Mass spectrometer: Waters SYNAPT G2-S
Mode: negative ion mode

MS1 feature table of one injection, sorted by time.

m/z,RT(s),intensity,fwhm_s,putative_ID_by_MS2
329.030,171,5.3e3,12,
187.007,179,6.8e6,17,C7H7O4S-
107.050,179,6.5e5,17,
427.191,179,2.2e4,17,
543.035,179,4.7e3,17,
319.046,179,3.1e3,20,
203.001,187,7.5e4,13,C7H7O5S-
273.005,187,6.9e4,17,C10H9O7S-
193.049,187,1.7e4,25,
217.016,187,1.6e4,25,
123.045,187,1.1e4,17,
218.995,187,7.4e3,24,
254.993,187,3.6e3,17,
227.127,187,3.6e3,20,
316.961,187,2.7e3,12,
165.055,191,4.7e4,17,C9H9O3-
383.092,191,2.0e4,17,
403.191,191,1.9e4,17,
447.216,191,1.3e4,17,
385.107,191,6.9e3,17,
465.126,191,6.0e3,12,
185.081,196,6.8e4,22,C9H13O4-
401.176,196,3.7e4,17,
207.063,196,3.0e4,17,
459.143,196,1.9e4,17,
375.124,196,1.6e4,17,
431.221,196,1.4e4,17,
379.156,196,1.4e4,13,
333.055,196,8.1e3,20,
397.106,196,6.7e3,29,
368.076,196,5.0e3,29,
477.208,196,4.7e3,17,
469.161,196,3.9e3,17,
477.095,196,3.8e3,13,
178.050,196,3.8e3,37,
449.101,196,2.6e3,41,
497.230,199,3.9e4,20,
283.025,199,3.4e4,17,
439.154,199,2.7e4,20,
427.190,199,2.0e4,17,
